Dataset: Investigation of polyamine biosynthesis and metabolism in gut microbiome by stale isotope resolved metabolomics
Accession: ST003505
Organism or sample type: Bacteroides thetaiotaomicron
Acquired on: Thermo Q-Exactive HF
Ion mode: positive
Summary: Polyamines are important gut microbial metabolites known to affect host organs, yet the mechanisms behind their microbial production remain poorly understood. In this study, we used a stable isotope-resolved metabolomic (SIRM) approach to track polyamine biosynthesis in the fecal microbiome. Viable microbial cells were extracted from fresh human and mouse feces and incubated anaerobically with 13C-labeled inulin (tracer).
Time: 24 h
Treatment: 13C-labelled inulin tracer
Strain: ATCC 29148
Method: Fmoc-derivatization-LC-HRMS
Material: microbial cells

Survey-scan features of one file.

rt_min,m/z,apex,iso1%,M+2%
8.76,336.345,1.4e6,-,-
8.76,84.081,1.1e6,-,-
8.76,179.100,9.4e5,-,-
8.77,373.152,6.0e6,-,-
8.77,129.102,5.0e6,-,-
8.77,542.229,2.7e6,39,-
8.77,700.759,1.9e6,90,-
8.77,180.085,1.6e6,-,-
8.77,302.324,1.5e6,-,-
8.77,301.321,1.4e6,-,-
8.77,178.394,1.3e6,-,-
8.77,179.782,1.2e6,-,-
8.77,389.126,1.0e6,-,-
8.77,202.070,9.9e5,-,-
8.77,863.135,9.9e5,-,-
8.78,299.314,4.1e6,-,-
8.78,359.109,9.2e5,-,-
8.79,415.211,3.2e6,28,-
8.79,532.696,1.5e6,-,-
8.79,518.691,1.2e6,-,-
8.79,475.171,9.8e5,-,-
8.79,237.087,8.0e5,-,-
8.79,100.078,7.9e5,-,-
8.80,459.155,3.1e6,29,-
8.80,364.145,1.8e6,38,-
8.80,374.156,1.2e6,-,-
8.80,477.202,1.2e6,-,-
8.80,284.331,1.1e6,-,-
8.80,727.249,9.9e5,73,-
8.80,337.781,9.5e5,-,-
8.80,203.060,9.2e5,-,-
8.80,627.722,9.2e5,-,-
8.80,399.121,8.5e5,-,-
8.80,348.122,8.3e5,-,-
8.81,185.129,8.0e6,-,-
8.81,469.180,2.1e6,36,-
8.81,719.234,1.5e6,-,-
8.81,700.342,1.1e6,-,-
8.81,148.060,7.6e5,-,-
8.82,419.173,2.5e6,28,-
